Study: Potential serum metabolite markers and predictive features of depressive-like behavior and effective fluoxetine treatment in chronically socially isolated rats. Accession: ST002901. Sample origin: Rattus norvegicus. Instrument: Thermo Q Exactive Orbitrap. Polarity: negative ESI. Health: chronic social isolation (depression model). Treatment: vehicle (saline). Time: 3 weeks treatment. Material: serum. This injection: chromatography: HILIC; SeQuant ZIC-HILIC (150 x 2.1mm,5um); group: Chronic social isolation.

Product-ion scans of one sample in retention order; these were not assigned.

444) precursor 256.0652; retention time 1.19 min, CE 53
LARGE (10-100%):
79.958 / 80.966 / 242.776 / 256.065

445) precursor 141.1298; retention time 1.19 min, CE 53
LARGE (10-100%):
69.035 / 85.066 / 91.977 / 113.099 / 141.130

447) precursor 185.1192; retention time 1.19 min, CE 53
LARGE (10-100%):
85.066 / 86.070 / 91.973 / 113.098 / 114.102 / 132.905 / 142.133

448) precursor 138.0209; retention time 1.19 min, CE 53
LARGE (10-100%):
108.023 / 138.021
SMALL (0-10%):
50.910 / 60.009 / 70.950 / 91.976

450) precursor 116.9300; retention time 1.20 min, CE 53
LARGE (10-100%):
99.927 / 116.930
SMALL (0-10%):
69.469 / 110.043

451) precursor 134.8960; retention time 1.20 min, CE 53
LARGE (10-100%):
91.973 / 99.927 / 103.097 / 134.896
SMALL (0-10%):
60.007 / 60.093

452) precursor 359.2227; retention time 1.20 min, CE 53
LARGE (10-100%):
55.017 / 67.937 / 71.050 / 91.976 / 179.152 / 359.222

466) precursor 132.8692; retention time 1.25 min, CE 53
LARGE (10-100%):
50.922 / 52.707 / 60.372 / 61.314 / 68.499 / 72.446 / 73.402 / 92.142 / 100.440 / 132.870

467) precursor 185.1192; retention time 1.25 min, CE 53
LARGE (10-100%):
59.014
SMALL (0-10%):
72.904 / 82.946 / 88.900 / 168.178 / 171.945

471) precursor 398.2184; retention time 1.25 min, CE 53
LARGE (10-100%):
61.988 / 76.959 / 81.003 / 91.974

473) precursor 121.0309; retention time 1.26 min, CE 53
LARGE (10-100%):
53.974 / 121.031

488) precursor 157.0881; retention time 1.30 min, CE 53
LARGE (10-100%):
59.014 / 63.028 / 70.279 / 91.976 / 145.514
SMALL (0-10%):
53.271

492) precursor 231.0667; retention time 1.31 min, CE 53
LARGE (10-100%):
89.991 / 91.976 / 108.023 / 136.018 / 143.052 / 146.067 / 147.047 / 151.041 / 172.055 / 187.077

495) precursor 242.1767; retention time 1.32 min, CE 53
LARGE (10-100%):
84.971 / 91.974 / 181.162 / 202.211 / 225.152 / 242.177

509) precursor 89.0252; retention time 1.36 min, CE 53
LARGE (10-100%):
89.025
SMALL (0-10%):
58.941 / 59.226 / 81.783 / 81.794

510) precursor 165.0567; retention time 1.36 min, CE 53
LARGE (10-100%):
68.920 / 121.031 / 121.068 / 147.046 / 147.881 / 165.057

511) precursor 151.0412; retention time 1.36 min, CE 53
LARGE (10-100%):
107.052 / 151.041
SMALL (0-10%):
106.044

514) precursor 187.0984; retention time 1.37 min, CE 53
LARGE (10-100%):
97.067 / 125.099 / 187.098
SMALL (0-10%):
57.035 / 123.083 / 143.052 / 163.838

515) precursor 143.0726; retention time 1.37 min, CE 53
LARGE (10-100%):
97.067 / 143.073
SMALL (0-10%):
61.003 / 66.077 / 125.964 / 138.042

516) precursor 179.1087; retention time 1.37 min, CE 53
LARGE (10-100%):
59.014 / 64.064 / 91.974 / 93.035 / 119.052 / 135.047 / 135.083

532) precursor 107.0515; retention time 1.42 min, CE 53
LARGE (10-100%):
50.905 / 52.013 / 63.066 / 70.979 / 74.897 / 90.996 / 94.076 / 100.861 / 103.051 / 107.051

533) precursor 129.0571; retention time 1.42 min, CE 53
LARGE (10-100%):
129.057
SMALL (0-10%):
54.324 / 77.364 / 83.763 / 85.030 / 90.210 / 102.613

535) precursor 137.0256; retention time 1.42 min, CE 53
LARGE (10-100%):
93.035 / 137.026
SMALL (0-10%):
65.040

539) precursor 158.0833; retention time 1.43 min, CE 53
LARGE (10-100%):
74.025 / 158.083
SMALL (0-10%):
114.094 / 116.073

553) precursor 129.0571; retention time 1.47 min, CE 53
LARGE (10-100%):
52.966 / 66.722 / 86.033 / 91.068 / 95.202 / 97.334

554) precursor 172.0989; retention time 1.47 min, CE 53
LARGE (10-100%):
58.952 / 91.975 / 95.924 / 130.088

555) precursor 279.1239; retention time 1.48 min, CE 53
LARGE (10-100%):
79.958 / 96.961 / 191.145 / 235.134 / 279.124
SMALL (0-10%):
95.953

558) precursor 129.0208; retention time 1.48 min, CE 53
LARGE (10-100%):
85.030 / 101.026 / 129.021
SMALL (0-10%):
57.034 / 84.944

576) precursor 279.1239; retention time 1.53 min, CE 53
LARGE (10-100%):
79.958 / 96.961
SMALL (0-10%):
79.953 / 91.975 / 95.953 / 97.960 / 110.913

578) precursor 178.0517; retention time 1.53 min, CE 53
LARGE (10-100%):
134.063 / 178.052
SMALL (0-10%):
132.047

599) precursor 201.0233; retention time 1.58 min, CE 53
LARGE (10-100%):
79.958 / 106.044 / 121.067 / 201.024

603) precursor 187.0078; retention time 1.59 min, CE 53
LARGE (10-100%):
79.958 / 107.052 / 187.008
SMALL (0-10%):
106.044 / 115.022 / 123.047

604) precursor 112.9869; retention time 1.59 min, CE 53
LARGE (10-100%):
68.996
SMALL (0-10%):
112.987

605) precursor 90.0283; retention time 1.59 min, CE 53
LARGE (10-100%):
90.028
SMALL (0-10%):
72.017 / 88.013

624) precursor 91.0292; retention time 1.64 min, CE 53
LARGE (10-100%):
91.029
SMALL (0-10%):
57.618 / 60.950 / 70.312

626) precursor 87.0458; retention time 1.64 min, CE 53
LARGE (10-100%):
69.035 / 87.046
SMALL (0-10%):
62.066 / 70.103

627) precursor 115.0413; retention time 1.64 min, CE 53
LARGE (10-100%):
52.966 / 54.011 / 91.973 / 115.041

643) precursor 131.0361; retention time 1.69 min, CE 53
LARGE (10-100%):
72.993 / 75.009

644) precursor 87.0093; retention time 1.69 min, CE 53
LARGE (10-100%):
57.328 / 59.774 / 69.035 / 80.792 / 85.448 / 87.009

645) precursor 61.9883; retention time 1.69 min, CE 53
LARGE (10-100%):
61.988

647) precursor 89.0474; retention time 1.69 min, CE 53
LARGE (10-100%):
71.014 / 87.009

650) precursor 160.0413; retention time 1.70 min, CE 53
LARGE (10-100%):
88.041 / 131.039 / 160.041
SMALL (0-10%):
52.967 / 87.982

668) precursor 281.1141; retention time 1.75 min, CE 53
LARGE (10-100%):
61.988 / 66.035 / 195.115 / 281.114
SMALL (0-10%):
237.123

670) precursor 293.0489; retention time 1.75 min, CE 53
LARGE (10-100%):
79.958 / 122.039 / 213.093 / 293.049
SMALL (0-10%):
96.961 / 171.082 / 181.798 / 246.126

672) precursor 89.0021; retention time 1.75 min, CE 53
LARGE (10-100%):
71.014 / 87.009

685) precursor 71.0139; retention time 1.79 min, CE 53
LARGE (10-100%):
61.881 / 71.014

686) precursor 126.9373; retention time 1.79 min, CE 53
LARGE (10-100%):
56.015 / 72.083 / 78.061 / 82.040 / 82.947 / 91.972 / 91.977

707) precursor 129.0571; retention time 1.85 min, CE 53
LARGE (10-100%):
85.030 / 101.026
SMALL (0-10%):
84.944 / 129.057

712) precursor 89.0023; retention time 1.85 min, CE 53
LARGE (10-100%):
71.014 / 87.010

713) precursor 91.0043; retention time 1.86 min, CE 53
LARGE (10-100%):
78.928 / 81.259

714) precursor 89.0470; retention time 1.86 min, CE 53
LARGE (10-100%):
71.014 / 87.009

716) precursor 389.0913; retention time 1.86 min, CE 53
LARGE (10-100%):
79.958 / 80.966 / 91.977 / 137.026 / 235.098 / 389.091
SMALL (0-10%):
75.903 / 285.000 / 296.921 / 355.919

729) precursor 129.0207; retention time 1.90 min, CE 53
LARGE (10-100%):
84.944 / 85.030 / 101.025 / 129.021

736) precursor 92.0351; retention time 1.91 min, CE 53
LARGE (10-100%):
50.457 / 51.482 / 51.518 / 53.586 / 54.275 / 57.534 / 68.474 / 68.728 / 71.744 / 92.035

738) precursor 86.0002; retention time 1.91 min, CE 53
LARGE (10-100%):
50.334 / 53.362 / 54.992 / 67.337 / 71.399 / 80.649 / 86.000

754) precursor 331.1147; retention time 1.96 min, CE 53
LARGE (10-100%):
89.025
SMALL (0-10%):
63.330 / 71.108 / 91.977 / 110.387

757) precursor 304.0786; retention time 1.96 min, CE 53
LARGE (10-100%):
61.988 / 79.958 / 182.816 / 191.122 / 202.871 / 207.103

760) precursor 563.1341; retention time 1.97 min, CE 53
LARGE (10-100%):
57.674 / 65.486 / 65.669 / 71.739 / 80.367 / 91.973 / 101.579 / 119.210 / 190.805 / 321.044

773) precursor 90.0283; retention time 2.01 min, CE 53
LARGE (10-100%):
90.028
SMALL (0-10%):
52.974 / 72.017 / 73.007 / 88.013

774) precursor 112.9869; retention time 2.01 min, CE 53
LARGE (10-100%):
56.137 / 68.996

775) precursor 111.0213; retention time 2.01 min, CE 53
LARGE (10-100%):
111.021
SMALL (0-10%):
50.109 / 53.594 / 53.687 / 58.522 / 77.345 / 90.308 / 92.689

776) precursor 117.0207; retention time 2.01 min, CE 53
LARGE (10-100%):
73.030 / 74.033 / 100.013

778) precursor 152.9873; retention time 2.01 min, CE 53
LARGE (10-100%):
79.958 / 80.966 / 96.961 / 152.987

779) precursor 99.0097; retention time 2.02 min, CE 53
LARGE (10-100%):
55.019 / 55.243 / 60.260 / 67.146 / 79.004 / 80.767 / 85.572 / 99.010

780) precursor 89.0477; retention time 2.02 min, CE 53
LARGE (10-100%):
71.014 / 87.009

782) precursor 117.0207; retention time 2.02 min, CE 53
LARGE (10-100%):
73.030 / 74.958 / 75.034 / 80.919

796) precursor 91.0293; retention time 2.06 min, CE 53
LARGE (10-100%):
91.029
SMALL (0-10%):
54.594 / 63.939

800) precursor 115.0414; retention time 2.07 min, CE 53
LARGE (10-100%):
65.194 / 83.188 / 84.439 / 86.731 / 90.321

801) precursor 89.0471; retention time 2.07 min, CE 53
LARGE (10-100%):
71.014 / 87.009

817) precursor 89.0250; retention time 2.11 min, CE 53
LARGE (10-100%):
89.025
SMALL (0-10%):
71.014 / 87.009

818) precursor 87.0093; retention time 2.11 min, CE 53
LARGE (10-100%):
50.494 / 87.010

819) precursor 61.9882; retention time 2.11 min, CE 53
LARGE (10-100%):
61.988

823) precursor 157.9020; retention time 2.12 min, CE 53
LARGE (10-100%):
57.976 / 99.927 / 131.923 / 157.902
SMALL (0-10%):
59.971 / 108.997

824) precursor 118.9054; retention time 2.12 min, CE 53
LARGE (10-100%):
54.987 / 91.977 / 110.711

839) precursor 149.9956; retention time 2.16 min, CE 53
LARGE (10-100%):
56.029 / 73.084 / 93.864 / 106.006 / 149.996

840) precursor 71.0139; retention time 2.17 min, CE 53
LARGE (10-100%):
51.837 / 71.014

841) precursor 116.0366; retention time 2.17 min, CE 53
LARGE (10-100%):
72.046 / 74.025 / 116.037
SMALL (0-10%):
91.975

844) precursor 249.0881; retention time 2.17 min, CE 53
LARGE (10-100%):
52.955 / 75.031 / 79.958 / 80.966 / 120.047 / 125.902 / 187.089 / 231.080 / 249.088

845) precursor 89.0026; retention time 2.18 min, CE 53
LARGE (10-100%):
71.014 / 87.010

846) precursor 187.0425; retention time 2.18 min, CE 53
LARGE (10-100%):
91.284 / 98.589 / 100.835 / 115.022 / 166.053 / 187.043
SMALL (0-10%):
50.120 / 58.274

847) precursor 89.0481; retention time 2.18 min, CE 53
LARGE (10-100%):
71.014 / 87.009

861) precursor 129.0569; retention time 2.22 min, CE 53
LARGE (10-100%):
84.943 / 85.012 / 99.810 / 129.057

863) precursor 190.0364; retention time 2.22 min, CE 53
LARGE (10-100%):
91.976 / 100.041 / 128.037 / 154.171 / 181.100

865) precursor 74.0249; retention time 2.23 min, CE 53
LARGE (10-100%):
74.025
SMALL (0-10%):
62.236 / 69.471 / 70.562

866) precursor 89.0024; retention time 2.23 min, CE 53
LARGE (10-100%):
71.014 / 87.009

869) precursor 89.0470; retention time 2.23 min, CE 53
LARGE (10-100%):
71.014 / 87.009

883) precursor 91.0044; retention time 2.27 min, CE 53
LARGE (10-100%):
51.456 / 54.849 / 55.430

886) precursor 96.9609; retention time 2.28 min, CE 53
LARGE (10-100%):
79.958 / 96.961

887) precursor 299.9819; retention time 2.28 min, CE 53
LARGE (10-100%):
79.958 / 80.966 / 88.098 / 91.974 / 101.041 / 102.044 / 172.116 / 184.049 / 220.026 / 299.981

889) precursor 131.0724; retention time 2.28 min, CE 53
LARGE (10-100%):
58.046 / 59.045 / 59.991 / 78.937 / 85.067 / 95.056 / 131.073

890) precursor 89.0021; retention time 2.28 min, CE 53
LARGE (10-100%):
71.014 / 87.009

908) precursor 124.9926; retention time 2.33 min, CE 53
LARGE (10-100%):
79.958 / 96.961 / 124.993

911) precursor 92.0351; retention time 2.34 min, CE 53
LARGE (10-100%):
68.484 / 70.127 / 75.390 / 81.543 / 82.388 / 92.035

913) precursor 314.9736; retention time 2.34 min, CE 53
LARGE (10-100%):
60.043 / 68.998 / 79.958 / 101.041 / 111.902 / 171.046 / 199.041 / 236.840 / 314.972

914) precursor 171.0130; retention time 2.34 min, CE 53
LARGE (10-100%):
79.958 / 171.013
SMALL (0-10%):
55.049 / 68.018 / 74.019 / 107.052

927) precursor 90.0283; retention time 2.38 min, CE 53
LARGE (10-100%):
90.029
SMALL (0-10%):
51.989 / 72.017 / 88.013

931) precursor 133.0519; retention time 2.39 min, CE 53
LARGE (10-100%):
53.938 / 89.025 / 99.927 / 107.051

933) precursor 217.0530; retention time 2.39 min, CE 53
LARGE (10-100%):
115.022 / 119.052 / 137.062 / 187.043 / 217.052
SMALL (0-10%):
71.014 / 79.958 / 93.035

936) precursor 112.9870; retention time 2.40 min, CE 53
LARGE (10-100%):
58.010 / 68.996 / 73.066
SMALL (0-10%):
53.929

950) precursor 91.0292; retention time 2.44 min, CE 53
LARGE (10-100%):
91.029
SMALL (0-10%):
66.127 / 67.732 / 72.731 / 76.974
